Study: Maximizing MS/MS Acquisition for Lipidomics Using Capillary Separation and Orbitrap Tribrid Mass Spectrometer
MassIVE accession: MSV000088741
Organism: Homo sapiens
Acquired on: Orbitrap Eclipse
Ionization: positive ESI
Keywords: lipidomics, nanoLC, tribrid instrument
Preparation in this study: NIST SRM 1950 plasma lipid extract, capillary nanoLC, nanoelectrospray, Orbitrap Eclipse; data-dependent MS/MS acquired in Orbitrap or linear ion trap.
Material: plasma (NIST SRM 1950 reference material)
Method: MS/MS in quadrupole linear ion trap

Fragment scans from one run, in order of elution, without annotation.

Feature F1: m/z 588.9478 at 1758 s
strong (>30%): 299.2581 346.3401 570.6160
medium (5-30%): 67.0680 69.0021 71.0750 81.0350 83.0431 85.0270 95.1000 109.1431 225.2740 254.1790 272.2040 300.2460 356.7830 398.7720 440.8220

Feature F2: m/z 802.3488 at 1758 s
strong (>30%): 184.0811 343.2180 344.3151 621.5970
medium (5-30%): 86.0711 146.9810 184.9991 186.1340 342.3100 495.3330 551.3281 599.5350 607.3801 745.5040
weak (<5%): 343.6610 489.1820 622.2051 663.4481

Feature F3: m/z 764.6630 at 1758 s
strong (>30%): 184.0551 262.2000
medium (5-30%): 185.0901 186.0430 250.2450 264.2130 280.3240 584.6710 586.5891 602.5931 764.6600
weak (<5%): 186.9860 236.1460 340.2120 572.5980 623.5240 705.5150

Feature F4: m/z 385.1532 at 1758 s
strong (>30%): 224.9050 227.0030 301.0620
medium (5-30%): 72.9860 91.0770 149.0311 167.0101 167.8411 221.0200 223.0981 225.9510 229.1071 239.0011 241.1100 297.1771 298.0390 298.8550 331.0370

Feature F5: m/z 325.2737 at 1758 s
strong (>30%): 54.9840 57.0161 66.9770 68.9390 71.0300 81.0821 95.0820 109.0301 111.1400 121.0901 125.1131 135.1340
medium (5-30%): 59.0260 79.0880 85.0640 93.0311 149.0901 213.2510

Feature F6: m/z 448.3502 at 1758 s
strong (>30%): 56.9180 71.0311 85.0550 148.9830 150.0980 167.0410 361.9820
medium (5-30%): 73.0011 86.0570 91.0970 99.0230 142.1181 151.0570 344.7771 358.9110 359.9770 360.6750 430.5170

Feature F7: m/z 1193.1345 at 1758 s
strong (>30%): 603.5120 610.6171
medium (5-30%): 111.0340 149.0130 272.1260 299.3081 398.7010 412.8870 508.7880 511.8810 579.8980 604.5290 611.1240 666.5880 709.4741 712.0670 717.7411 835.8960

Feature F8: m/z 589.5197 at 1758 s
strong (>30%): 95.1010 299.2650 300.2281 301.2820 346.4110 347.4280 348.3380 572.6011
medium (5-30%): 67.0451 69.0631 71.0750 81.0950 82.9900 96.0560 109.1441 121.1080 135.1450 226.1431

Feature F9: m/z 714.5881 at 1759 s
strong (>30%): 146.8970 184.0230 442.3480 511.9211 553.5291 575.6251 592.6600
medium (5-30%): 185.1001 339.3370 357.8071 385.7500 427.8130 442.8570 443.2630 443.6711 469.8690 552.5530 579.8940

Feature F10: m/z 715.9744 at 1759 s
strong (>30%): 356.8010 384.7560 399.7450 426.8170 441.7200 468.8330 483.8780 510.9680 542.9011 578.9720 591.9780 606.0920
medium (5-30%): 400.6811 442.3281 514.7370 552.4951 563.9480 564.9590

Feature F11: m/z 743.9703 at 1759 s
strong (>30%): 184.0340 496.8930 511.8140 538.8701 620.9200
medium (5-30%): 184.9811 384.9680 399.7840 413.0530 427.6821 441.9500 454.8420 455.2251 469.9180 510.8510 512.3210 525.8751 578.7031

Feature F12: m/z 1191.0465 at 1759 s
strong (>30%): 603.4960 610.5900
medium (5-30%): 184.2191 230.0370 428.1660 521.3000 603.9420 611.0000 618.1660 623.4530 662.8781 701.6161 730.0810 861.6000 976.7100
weak (<5%): 421.1620 463.6600 611.6760

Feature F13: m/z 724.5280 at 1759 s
strong (>30%): 146.9810 361.2811 364.3050 600.5731
medium (5-30%): 95.0960 119.1590 135.0660 137.1551 171.0671 184.0990 201.2460 203.0450 266.2570 269.2180 541.5450 578.5601 578.8790 665.5851

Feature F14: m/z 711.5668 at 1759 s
strong (>30%): 439.3531 523.4810 571.6160
medium (5-30%): 83.0230 85.0860 109.1380 123.0771 125.0660 155.1570 355.0620 439.8381 453.3330 467.2940 523.9670 537.4490 570.5150 610.4200 610.7570

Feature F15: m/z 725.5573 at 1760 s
strong (>30%): 542.5031 666.5710 725.5541
medium (5-30%): 86.0640 146.9470 184.0000 361.3351 362.2440 601.5380
weak (<5%): 66.9440 203.1250 215.9980 360.9750 450.9970 543.0551 543.4300 608.5140 667.4050

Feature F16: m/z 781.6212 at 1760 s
strong (>30%): 146.9570 184.0260 598.5350 722.5460
medium (5-30%): 86.1021 185.0511 576.5211 597.5270
weak (<5%): 70.9941 95.1341 125.0860 147.9971 389.3690 390.2720 466.3150 575.4650 640.5901 721.5350

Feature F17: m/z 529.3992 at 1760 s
strong (>30%): 104.1350 183.9550
medium (5-30%): 511.4370
weak (<5%): 59.9890 258.0951 346.3930 473.3621

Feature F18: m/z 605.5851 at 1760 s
strong (>30%): 262.2090 603.5590
medium (5-30%): 81.0201 83.1160 95.0940 263.2220 280.2610 299.3061 344.3600 568.5690
weak (<5%): 66.9961 68.9760 70.9720 85.0690 97.1360 250.2660 281.3391 585.6110

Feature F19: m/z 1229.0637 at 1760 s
strong (>30%): 641.3430 641.8180 642.6221
medium (5-30%): 184.1500 551.7230 597.2690 605.1140 610.6840 611.0981 611.6290 624.6630 643.1210 723.8410 750.6221 777.4000 811.2740 861.0440 1047.7080

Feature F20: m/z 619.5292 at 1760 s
strong (>30%): 68.9920 81.0090 95.0630 97.0791 121.0960 261.0920 313.3670 337.2260 339.3460 527.5350 545.6040 601.5280
medium (5-30%): 66.9010 83.0280 163.0491 265.2610 289.0651 363.2241

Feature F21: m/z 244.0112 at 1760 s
strong (>30%): 55.0201 72.9501 83.0561
medium (5-30%): 56.9490 84.9611 111.9921 114.0700 129.9270 132.0651 158.0440 159.9510 215.9420 226.1491
weak (<5%): 69.0110 97.0131 123.0540 188.0650 197.9641

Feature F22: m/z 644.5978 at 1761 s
strong (>30%): 262.2451
medium (5-30%): 250.2351 264.2711 280.2900 608.5120 626.7190 644.5991
weak (<5%): 89.1060 132.9820 183.9770 261.8011 264.8311 371.8770 410.9531 454.3860 469.3380 596.6280 627.5720

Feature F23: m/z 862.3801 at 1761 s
strong (>30%): 146.9400 184.0891 342.2670 679.5720 803.5820
medium (5-30%): 86.1060 264.1490 491.3660 657.5341 802.4150
weak (<5%): 94.9901 343.1071 432.3190 478.4900 502.2071 520.5270 658.1260 678.6740

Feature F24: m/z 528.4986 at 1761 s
strong (>30%): 85.0251 104.0840 184.1151
medium (5-30%): 71.0220 86.0900 88.9950 111.0710 114.8980 127.0530 133.0870 177.0420 203.2090 283.1731 457.2321 472.3560 475.3661 493.3841 510.4111

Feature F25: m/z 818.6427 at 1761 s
strong (>30%): 184.0190
medium (5-30%): 86.1060 635.5891 759.5750
weak (<5%): 124.9060 147.0000 185.0730 186.0680 613.4120 613.7710 636.0071

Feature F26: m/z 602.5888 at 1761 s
strong (>30%): 262.3070
medium (5-30%): 95.1160 250.1880 264.2850 280.2630 584.6080
weak (<5%): 67.0080 80.9880 83.1060 109.1150 121.1530 135.1250 261.8900 262.9171 282.1700 399.8800 427.6920 454.9330

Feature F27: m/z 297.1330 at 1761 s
strong (>30%): 57.0030 225.0331 227.0190
medium (5-30%): 54.9601 69.0191 71.0560 73.0140 81.0680 83.0631 90.9660 94.9740 97.1120 111.1040 121.0710 225.9290 228.9600 280.9350 282.9940

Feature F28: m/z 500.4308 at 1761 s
strong (>30%): 74.0110
medium (5-30%): 58.9190 101.9800 444.3280
weak (<5%): 55.9670 69.0180 111.0940 135.1660 203.0961 216.0091 241.1970 246.1430 315.3641 388.1451 429.2070 440.2090 443.3340 464.9820

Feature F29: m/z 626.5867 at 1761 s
strong (>30%): 262.1860
medium (5-30%): 149.0051 221.1430 225.1260 227.0930 238.9191 240.0720 241.1640 264.1301 280.2940 327.3460 328.3290 339.2460 591.6400 608.5240
weak (<5%): 95.1281 297.0261 299.0790

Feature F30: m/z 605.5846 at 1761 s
strong (>30%): 299.2950 345.3970 569.6321
medium (5-30%): 81.1100 95.0920 109.0640 271.2981
weak (<5%): 66.9690 69.0701 71.0721 83.0871 85.0670 97.1120 121.1111 123.0940 225.2000 263.2881 264.3080

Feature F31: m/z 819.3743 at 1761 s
strong (>30%): 638.6310 762.6550
medium (5-30%): 146.9700 184.0531 344.4200
weak (<5%): 185.0531 342.3540 343.3590 598.6721 616.5610 639.4901 804.3961

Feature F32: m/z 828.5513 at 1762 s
strong (>30%): 184.0771 645.5311
medium (5-30%): 86.0311 147.0501 185.1071 769.6080
weak (<5%): 186.0190 187.0501 623.5541

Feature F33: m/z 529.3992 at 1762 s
strong (>30%): 104.1100 184.0620
medium (5-30%): 86.0971 105.1110 185.0190 369.2480 512.4531
weak (<5%): 143.0100 202.1340 257.9791 264.2371 269.3101 347.1620 417.2570 453.2451 474.3641 495.7630 513.1360

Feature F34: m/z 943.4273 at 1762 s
strong (>30%): 143.0531 184.1390 264.0901 842.3531
medium (5-30%): 88.0730 139.9220 141.8480 262.2060 324.8050 328.1930 457.7141 487.1290 535.5330 537.9570 560.8210 703.0250 748.1370 821.4690

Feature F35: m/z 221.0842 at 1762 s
strong (>30%): 148.9991
medium (5-30%): 56.9931 72.9501 74.9951 91.0360 93.0350 95.0541 121.1441 139.1600 176.9600
weak (<5%): 69.0230 82.9520 92.0240 96.9731 107.1180 111.0561 134.9701 167.0480

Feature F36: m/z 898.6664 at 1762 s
strong (>30%): 184.0460 715.6431 839.6871
medium (5-30%): 81.1030 82.9690 86.0990 103.9960 146.8940 693.6240 694.1050
weak (<5%): 110.9650 124.9040 137.0690 252.9850 284.1970 457.5531 838.5030 848.7291

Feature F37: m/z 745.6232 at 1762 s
strong (>30%): 184.0910
medium (5-30%): 184.9620 604.5480 621.4710 745.6121
weak (<5%): 124.9160 146.8730 622.8220

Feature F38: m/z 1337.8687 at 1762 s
strong (>30%): 262.2070 263.2751 264.3151 265.2970 630.6300 631.5850
medium (5-30%): 126.1060 143.9130 186.0240 204.2580 280.0100 589.8690 612.6570 614.0400 614.4850 632.4410 931.0380 1118.9110

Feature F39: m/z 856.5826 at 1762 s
strong (>30%): 184.0970 673.6450 797.6090
medium (5-30%): 146.8101 185.0820 632.4661 651.5440 672.5291 673.2830 797.1890
weak (<5%): 124.9681 186.0731 313.8370 504.1341 667.2291 671.5230 671.8480 674.1000

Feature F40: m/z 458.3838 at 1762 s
strong (>30%): 153.1150 181.0550 199.0130 203.0900 308.3391
medium (5-30%): 74.0420 83.0931 121.1300 139.1710 165.9330 185.1450 202.0950 221.2710 283.0470 308.0170 315.1790 387.2190 412.2151

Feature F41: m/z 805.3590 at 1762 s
strong (>30%): 184.0851 622.5370 746.4980
medium (5-30%): 86.1201 146.9840 185.0920 186.1200 344.3860 345.3951 600.5941 621.5720
weak (<5%): 313.1931 343.3690 552.2030 608.4470 622.1730 664.4731 745.5530

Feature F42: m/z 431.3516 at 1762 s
strong (>30%): 71.0910 165.0390 167.0300 360.8680 413.2961
medium (5-30%): 57.0470 73.0030 90.9830 97.1041 123.1641 151.0071 166.0890 189.1271 193.1120 207.1570 221.0101 263.1530 359.0421

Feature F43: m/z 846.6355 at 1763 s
strong (>30%): 183.9980 787.6710
medium (5-30%): 86.0850 146.9040 641.6631 663.5780 846.6290
weak (<5%): 71.0600 125.1091 162.8240 185.0750 221.0920 224.9600 265.2440 286.2610 298.9260 609.8661 692.1820

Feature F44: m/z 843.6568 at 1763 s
strong (>30%): 184.1640 185.0361
medium (5-30%): 186.0590
weak (<5%): 87.0010 124.9590 187.0271 295.2290 659.6180 660.7661 784.5450 825.6470

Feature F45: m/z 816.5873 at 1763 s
strong (>30%): 184.0410
medium (5-30%): 86.1090 185.0490 186.1030 757.6120
weak (<5%): 125.0110 146.9830 611.6470 633.5601 634.0150

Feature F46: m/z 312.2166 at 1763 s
strong (>30%): 57.0021 221.0031 222.0710 225.0100 226.0440 239.1400 240.0531 249.1931 267.1741
medium (5-30%): 91.0180 95.0110 109.0740 111.0000 149.1721 151.0480 165.0361 193.0480 277.0330

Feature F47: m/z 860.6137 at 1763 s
strong (>30%): 184.0271 677.5680 801.6160
medium (5-30%): 86.1140 146.9890 268.0991 284.0390 592.6810 655.6930 716.6460 775.8411
weak (<5%): 87.0651 185.0820 262.0570 570.7060 577.7051 775.4790 800.5671

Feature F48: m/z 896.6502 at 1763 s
strong (>30%): 146.9641 713.6730 837.5891
medium (5-30%): 86.0560 184.0610 691.5490
weak (<5%): 81.0210 121.1360 185.0470 303.0831 426.9980 490.3481 622.3521 636.4630 645.4860 721.4710 811.8770 819.7080

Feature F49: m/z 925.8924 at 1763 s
strong (>30%): 109.0450 184.0760 303.3290 338.3350
medium (5-30%): 85.0171 86.0050 97.0671 104.0611 135.0451 147.0291 282.1210 299.2411 321.3820 346.3560 396.3350 742.8750 866.6630 895.4070

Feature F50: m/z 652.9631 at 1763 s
strong (>30%): 386.7010 428.9150 470.8571 485.9701 512.9470 527.8650 555.0040 636.8110
medium (5-30%): 357.1271 387.3210 400.6960 401.7010 443.3380 443.8390 525.9450 560.0471 586.8840 636.4401

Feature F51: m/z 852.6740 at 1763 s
strong (>30%): 184.1230
medium (5-30%): 86.1220 185.1100 186.0250
weak (<5%): 87.0770 104.0650 124.9580 187.0361 669.3591 669.8370 793.5901 809.6180

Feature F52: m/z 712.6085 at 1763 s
strong (>30%): 571.6120
medium (5-30%): 81.0620 94.9720 339.3101 423.6660 425.3351 439.3470 453.3401 467.2810 523.4310 537.3720 537.6960 570.6140 610.7830 694.5411
weak (<5%): 85.1050 183.9720 529.6390

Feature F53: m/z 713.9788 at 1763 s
strong (>30%): 382.6670 424.9760 466.8450 508.8420 512.7211 540.9510 576.9070
medium (5-30%): 354.6571 355.1070 383.0850 397.8020 398.9510 424.1761 509.3231 513.1010 524.9651 589.9150 603.9830

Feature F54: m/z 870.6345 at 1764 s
strong (>30%): 146.9480 687.5840 811.6520
medium (5-30%): 665.6691
weak (<5%): 79.0790 81.0591 83.0030 95.0500 97.1050 109.0780 119.0751 121.1061 123.0520 135.0580 184.0790 343.2950 361.2290 812.4620

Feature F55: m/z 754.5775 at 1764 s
strong (>30%): 184.1071
medium (5-30%): 185.0741 186.0251 570.5980
weak (<5%): 86.1060 87.1070 125.0181 363.2550 364.2430 572.4481

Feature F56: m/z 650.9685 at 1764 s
strong (>30%): 382.7130 425.0190 466.8411 508.7910 509.1041 523.8780 550.8790 551.2640
medium (5-30%): 355.0211 358.7950 398.8900 400.8910 424.6810 440.1151 440.6660 481.9390 526.9400 633.1390

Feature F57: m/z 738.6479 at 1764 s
strong (>30%): 184.0800
medium (5-30%): 185.0450 186.0860 313.1640 599.5660 681.5660
weak (<5%): 68.9710 85.0801 86.0250 105.1421 108.9981 124.9900 146.9620 466.3330 467.1600 535.7000 557.6010 687.6680

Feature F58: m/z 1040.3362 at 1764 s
strong (>30%): 285.0380 299.1090 355.0131 355.3500 356.0100 358.9601 359.9680 429.1081 430.1821 551.0170
medium (5-30%): 148.9110 166.9880 222.9911 224.8671 298.8070 300.0310 416.0300 508.8560

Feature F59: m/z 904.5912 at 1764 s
strong (>30%): 184.1160 627.6110
medium (5-30%): 185.0031 203.1400 305.8710 341.4110
weak (<5%): 78.9880 109.0380 146.9570 279.3511 531.5160 579.2670 633.1830 634.5840 721.5390 836.6350 856.1071 886.4620

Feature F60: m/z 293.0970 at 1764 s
strong (>30%): 101.0441 123.0001 149.0280
medium (5-30%): 56.9431 58.9531 85.0140 107.1340 108.9871 163.1150 177.0000 193.1160 197.0771 237.0270 275.0511
weak (<5%): 83.0401 121.1430 208.9651 219.0500

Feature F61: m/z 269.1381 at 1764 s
strong (>30%): 54.9300 57.0300 71.0281 99.0360 100.0150 158.1371
medium (5-30%): 68.9851 85.0990 93.1120 123.0081 137.1051 153.8710 168.0340 200.0020 224.2561 228.0420 235.1480 253.1390

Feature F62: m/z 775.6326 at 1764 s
strong (>30%): 146.9440 184.0630 592.5751 716.6240
medium (5-30%): 86.1141 185.0580 186.0350 314.2071 315.3151 570.6160 651.6030
weak (<5%): 71.0281 125.0550 468.8290 474.3170 510.9120 514.7120 715.9691

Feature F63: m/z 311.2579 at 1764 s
strong (>30%): 221.0780 225.0330 239.0661
medium (5-30%): 57.0061 69.0001 71.0380 72.9591 83.1060 91.1030 95.0860 97.0051 109.0940 135.0401 227.0470 311.2560
weak (<5%): 54.9630 85.0431 111.1191

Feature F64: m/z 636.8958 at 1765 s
strong (>30%): 337.3521 339.2761 601.5790
medium (5-30%): 66.9660 81.0950 83.0950 95.1080 97.0851 149.1051 245.2450 263.3140 429.0750 442.9200 470.7730 484.7931 512.9200 538.8550 581.2560

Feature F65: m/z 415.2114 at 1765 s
strong (>30%): 119.0530 120.1520
medium (5-30%): 72.9501 216.1430 345.7980 346.2111
weak (<5%): 74.0251 90.9360 101.0540 110.9340 129.0530 135.1800 135.9931 146.9651 150.9590 151.9670 202.0081 344.9670

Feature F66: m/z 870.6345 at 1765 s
strong (>30%): 147.0210 184.0020 689.6310 813.6550
medium (5-30%): 81.0230 86.0930 87.0150 667.6470
weak (<5%): 83.0430 97.0490 104.0401 111.0851 123.0640 135.0300 148.9270 162.8720 688.7831 812.6910

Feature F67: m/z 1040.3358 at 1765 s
strong (>30%): 284.9530 298.8890 299.2721 355.0930 356.0330 357.0181 359.0531 360.9820
medium (5-30%): 148.8771 269.0870 280.7761 297.0681 342.9270 359.9000 429.2900 430.2200 430.8560 983.6600

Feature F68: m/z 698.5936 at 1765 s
strong (>30%): 221.2070 225.0800 239.1040 299.1291 369.0231 411.2981 425.3290 551.5220
medium (5-30%): 95.0571 119.1540 149.0520 167.0410 294.8450 295.2360 313.0211 355.1521 439.4710 515.4860

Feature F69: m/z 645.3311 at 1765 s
strong (>30%): 158.9910 545.2900 627.3270
medium (5-30%): 73.0411 81.0450 90.9550 93.1290 94.9920 263.1691 303.2270 337.0660 339.2151 405.0670 406.8280 407.1710 421.0590 561.3411 627.7380

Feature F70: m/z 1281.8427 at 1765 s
strong (>30%): 265.3111 274.2271 630.7120 631.7610 648.6210 649.7050
medium (5-30%): 183.9931 251.9790 282.1160 291.9011 385.4230 511.3860 551.5760 619.6640 632.4081 633.7631 775.5341 851.4720

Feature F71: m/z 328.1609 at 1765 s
strong (>30%): 221.1221 239.0491
medium (5-30%): 56.9750 69.0101 71.0160 73.0210 88.1120 98.9930 101.9900 152.9350 153.9460 183.0410 225.0020 230.1311 234.0611 244.0110 282.2111 310.1871

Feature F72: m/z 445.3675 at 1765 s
strong (>30%): 203.0211 204.0331 358.9950
medium (5-30%): 57.0180 70.9221 73.0021 91.0021 139.0811 140.1550 149.0420 167.0690 185.0051 186.0820 239.0830 241.0970 324.9660 341.0080 342.9500

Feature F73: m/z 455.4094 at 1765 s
strong (>30%): 231.0701
medium (5-30%): 69.0521 71.0600 83.0210 95.0810 97.0430 101.0290 110.9030 129.1331 135.1290 143.0981 147.0130 149.0580 167.0390 184.1440 212.9691 358.0781 399.2951

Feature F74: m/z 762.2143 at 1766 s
strong (>30%): 184.0580
medium (5-30%): 185.0510 186.0860 638.6380
weak (<5%): 86.1031 125.0110 301.0960
